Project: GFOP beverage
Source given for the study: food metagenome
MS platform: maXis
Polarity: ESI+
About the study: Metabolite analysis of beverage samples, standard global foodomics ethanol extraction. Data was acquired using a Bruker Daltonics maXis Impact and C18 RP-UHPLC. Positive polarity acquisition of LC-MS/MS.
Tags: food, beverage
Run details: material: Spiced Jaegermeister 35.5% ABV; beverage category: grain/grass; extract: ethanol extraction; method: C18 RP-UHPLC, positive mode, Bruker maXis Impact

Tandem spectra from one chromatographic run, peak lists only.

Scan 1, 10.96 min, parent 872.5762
       m/z Relative %
   87.0454          4
  190.9023         17
  200.1224          2
  203.0543         15
  203.1294          3
  365.1054         13
  366.1098          4
  475.2904          4
  591.3764          3
  649.4142          4
  766.4929          2
  870.1074          3
  870.6039          3
  872.5756        100

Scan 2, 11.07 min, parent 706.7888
       m/z Relative %
  190.9022         37
  191.9007          4
  203.0526        100
  204.0561          5
  205.0672          4
  208.9132          8
  365.1082          7

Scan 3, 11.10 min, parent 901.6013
       m/z Relative %
   87.0432          4
  157.1254          4
  341.1918          5
  417.2504          5
  475.2881          8
  533.3284          7
  591.3690          5
  649.4128          5
  707.4545          6
  765.4985          4
  823.5481          5
  899.1290          4
  899.6345          3
  901.5991        100

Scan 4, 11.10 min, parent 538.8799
       m/z Relative %
  203.0533        100
  204.0549          5
  231.0870          2
  281.2975          3
  282.2803         12
  318.7928          2
  336.8047          2
  381.7982          2
  408.7853          2
  426.7948          3
  536.6131         34
  537.2579          3
  537.3433          3

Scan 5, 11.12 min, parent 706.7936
       m/z Relative %
  190.9028         31
  192.9019          5
  203.0537        100
  204.0534          4
  208.9108          4
  365.1070         14

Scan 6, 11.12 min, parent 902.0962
       m/z Relative %
   87.0460          4
  203.0529          4
  231.0837          3
  365.1075          4
  417.2400          4
  475.2878          4
  533.3211          3
  591.3686          5
  649.4155          4
  707.4560          4
  823.5381          4
  899.6151          4
  900.1204          2
  902.1002        100

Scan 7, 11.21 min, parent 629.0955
       m/z Relative %
  190.9022          4
  203.0508          5
  365.1073          7
  409.2685          4
  438.2987          3
  505.3329          4
  629.0949        100

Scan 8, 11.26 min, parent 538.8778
       m/z Relative %
  190.9010          3
  203.0536        100
  204.0588          4
  281.2928          3
  282.2779          7
  283.2852          3
  318.7962          4
  354.8129          3
  381.8039          3
  426.7990          7
  471.7827          3
  536.3398          2
  536.6151         48
  537.2546          4

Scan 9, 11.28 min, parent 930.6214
       m/z Relative %
   87.0451          7
   99.0806          3
  190.9055          3
  200.1208          3
  206.1436          3
  365.1052          6
  417.2461          4
  533.3329          4
  591.3815          4
  649.4202          6
  707.4539          4
  928.1421          5
  928.6393          7
  930.6212        100

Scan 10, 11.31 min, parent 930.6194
       m/z Relative %
   87.0440          5
  157.1224          4
  190.9030          3
  258.1690          3
  365.1114          8
  417.2455          4
  475.2882          7
  592.3825          4
  649.4210          5
  707.4537          3
  765.4930          6
  928.1394          3
  928.6346          5
  930.6200        100

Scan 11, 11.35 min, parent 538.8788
       m/z Relative %
  203.0521        100
  204.0550          9
  205.0585          3
  231.0786          2
  282.2788         10
  336.7993          3
  381.8086          5
  426.7941          3
  536.6139         36

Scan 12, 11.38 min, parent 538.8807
       m/z Relative %
  203.0530        100
  204.0573          7
  205.0600          3
  231.0826          4
  282.2760          7
  318.7979          4
  336.8008          3
  337.0991          3
  337.8060          5
  381.7984          3
  453.7901          4
  536.6166         59
  537.2571          4

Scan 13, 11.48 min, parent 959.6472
       m/z Relative %
   99.0806          4
  157.1219          4
  200.1243          5
  365.1118          4
  417.2456          4
  447.3107          4
  475.2852          6
  533.3328          6
  649.4189          4
  765.5068          7
  823.5421          5
  882.5886          3
  957.1850          4
  959.6421        100

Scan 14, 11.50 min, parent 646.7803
       m/z Relative %
  135.0029         49
  176.0648         36
  203.0534         40
  337.1024        100
  365.0979         38
  417.2474         38
  438.2934         31
  475.2960         36
  632.4312         75

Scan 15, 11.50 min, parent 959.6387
       m/z Relative %
   87.0430          3
  117.0911          3
  417.2586          3
  475.2872          3
  476.2911          3
  533.3352          4
  591.3719          3
  649.4110          6
  707.4480          4
  765.4957          4
  766.5143          3
  957.1620          5
  957.6722          3
  959.6422        100

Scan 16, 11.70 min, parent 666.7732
       m/z Relative %
   87.0469          5
  117.0892          5
  203.0541          8
  365.1031          8
  380.2506          7
  423.2687          6
  438.2838          5
  452.2754          5
  467.8181          5
  476.2949          5
  651.4361          8
  651.7744         10
  652.0995          6
  666.7721        100

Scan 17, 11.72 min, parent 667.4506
       m/z Relative %
  203.0548          5
  256.9090          2
  284.8163          3
  365.1101          6
  389.2537          4
  414.2613          2
  417.2496          4
  438.2894          6
  452.2920          3
  475.2905          2
  533.3339          4
  649.4093          4
  651.4294          4
  667.4506        100

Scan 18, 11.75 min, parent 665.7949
       m/z Relative %
  158.9639         52
  203.0506         41
  365.1018        100
  394.2491         53
  467.3102         65
  505.3368         43
  533.3336         45
  651.7877         39

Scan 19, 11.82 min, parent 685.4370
       m/z Relative %
  609.3951          1
  685.4366        100

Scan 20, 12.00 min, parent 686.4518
       m/z Relative %
  158.9632          4
  203.0561          6
  365.1047          4
  452.2915          6
  568.3972          5
  670.7805          5
  671.7782          5
  686.4515        100

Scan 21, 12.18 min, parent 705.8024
       m/z Relative %
  158.9664          6
  203.0525         14
  226.9546          4
  365.1049          9
  365.1426          4
  475.2964          4
  510.3157          4
  510.8234          4
  533.3397          8
  539.3549          6
  690.4641          9
  705.7991        100

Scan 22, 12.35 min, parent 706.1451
       m/z Relative %
  203.0562         29
  226.9491         12
  337.1095          9
  365.1062         20
  438.8033          8
  706.1508        100

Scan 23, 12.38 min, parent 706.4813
       m/z Relative %
   90.9770          7
  203.0530          9
  226.9529          8
  365.1037         12
  380.2490          8
  706.4863        100

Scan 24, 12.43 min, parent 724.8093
       m/z Relative %
  365.1040          8
  481.3097         12
  588.0267          8
  685.4402         21
  709.8029         16
  724.8122        100

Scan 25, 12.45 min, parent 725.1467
       m/z Relative %
  365.1070          6
  423.2657          7
  685.4363         13
  686.4464          5
  709.5095          4
  709.8066          6
  710.1535          4
  725.1458        100

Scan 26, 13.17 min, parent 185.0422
       m/z Relative %
   59.9326          4
   93.9583          3
   96.9383          4
   97.9696          5
  114.9477          6
  116.9717        100
  117.9792         17
  118.9672         21
  119.9714          5
  120.9412          3
  126.9668         12
  127.9737          4
  128.9635          4
  132.9590          7

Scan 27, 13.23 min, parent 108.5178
       m/z Relative %
   57.9377        100
   87.0055         17
   88.0057         37
   90.9472         27
   97.0088         76
   99.9484         45
  101.9481         87
  102.9561         49
  106.0164         20

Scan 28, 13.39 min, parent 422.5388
       m/z Relative %
  112.9904         15
  131.0018         76
  149.0122        100
  167.0238         45
  331.9538         26

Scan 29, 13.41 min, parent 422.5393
       m/z Relative %
   98.9749         12
  112.9946         16
  131.0016        100
  149.0112         93
  167.0216         35
  415.9676         13

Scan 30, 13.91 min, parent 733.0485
       m/z Relative %
  115.0376         10
  131.0008         20
  149.0133         29
  167.0241         22
  377.0153         52
  602.0220         17
  622.0322         93
  623.0331         11
  640.9869         10
  644.0107        100

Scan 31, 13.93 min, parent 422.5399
       m/z Relative %
  112.9934         32
  116.9870         27
  131.0014         92
  149.0127        100
  167.0235         38
  205.0386         23

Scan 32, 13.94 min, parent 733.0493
       m/z Relative %
  115.0352         11
  131.0023         26
  149.0124         16
  167.0242         15
  377.0175         29
  622.0258        100
  623.0356         15
  641.0023         10
  644.0103         86

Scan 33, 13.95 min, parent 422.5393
       m/z Relative %
  131.0001        100
  149.0120         67
  167.0269         46
  351.9475         24
